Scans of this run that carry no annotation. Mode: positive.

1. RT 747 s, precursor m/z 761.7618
175.1320:5 433.2797:8 491.3208:7 505.3352:6 549.3647:8 568.8657:5 593.3896:6 607.4050:10 651.4279:7 665.4437:10 695.4590:7 709.4764:6 723.4929:5 753.5058:7 756.0178:6 756.7688:7 758.2539:7 758.5018:6 759.0231:6 759.2784:7 759.5292:8 761.7631:100

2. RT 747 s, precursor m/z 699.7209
389.2493:6 433.2784:6 447.2967:9 491.3175:7 505.3379:9 546.3558:4 549.3630:8 562.3691:5 563.3813:10 568.3685:4 593.3904:7 607.4052:7 608.4022:4 621.4184:6 651.4323:7 665.4487:9 666.4574:5 677.4506:6 679.4601:5 694.4775:5 694.7281:6 699.7218:100

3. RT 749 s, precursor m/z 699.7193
117.0911:6 244.1654:5 431.2822:4 447.2955:7 491.3188:8 504.3297:4 505.3365:9 549.3610:9 562.3633:5 563.3784:10 593.3919:5 607.4056:12 608.4059:4 621.4213:6 651.4277:5 665.4451:9 666.4534:5 679.4616:8 694.4752:4 696.4675:8 696.9789:4 699.7210:100

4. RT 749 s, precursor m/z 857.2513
103.0762:17 117.0910:31 175.1328:21 186.1217:19 219.1586:19 233.1767:20 389.2507:17 447.2897:21 453.2888:17 459.2924:19 505.3361:18 549.3618:25 563.3802:22 593.3865:18 607.4029:25 651.4268:21 723.4797:16 795.5455:18 853.5916:21 855.2620:39 855.5944:32 857.2504:100

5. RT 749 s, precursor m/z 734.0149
117.0916:51 175.1341:51 433.2776:60 447.2929:61 491.3217:62 505.3348:100 535.3466:40 549.3642:87 563.3785:67 593.3875:55 607.4033:97 621.4175:59 651.4269:51 665.4448:58 679.4590:42 709.4686:44 710.4795:41 723.4928:56 730.5048:45 730.7444:81 731.0010:59 734.0103:54

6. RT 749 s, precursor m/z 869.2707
97.0651:42 115.0753:95 117.0915:88 173.1157:48 175.1348:83 331.2255:45 389.2498:68 505.3332:100 549.3577:49 563.3740:59 593.2770:58 607.4064:87 619.4016:43 621.4190:46 622.4227:47 665.4465:59 679.4607:46 723.4844:89 767.5135:45 781.5248:71 825.5558:46 839.5750:48

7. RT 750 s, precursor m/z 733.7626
117.0902:47 175.1350:47 433.2762:60 447.2923:76 482.3128:43 491.3186:55 505.3355:63 549.3610:79 563.3770:89 593.3859:70 607.4039:100 621.4170:58 651.4302:71 665.4443:76 679.4586:52 709.4697:53 723.4855:58 730.5024:67 730.7474:70 730.9949:55 731.2458:50 733.7582:74

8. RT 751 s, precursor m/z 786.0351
117.0902:31 433.2806:34 491.3157:29 535.3472:29 593.3832:32 594.3903:36 607.4062:30 651.4308:47 709.4747:26 753.4988:26 772.5145:33 772.7644:60 773.0244:47 781.5305:27 782.5393:54 782.7960:26 783.5214:84 783.7734:79 784.0190:74 784.2734:100 784.5280:44 786.0418:37

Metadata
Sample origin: Cyanobacteria
MS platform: maXis
Dataset: Cyanobacteria Plate 32 33 34
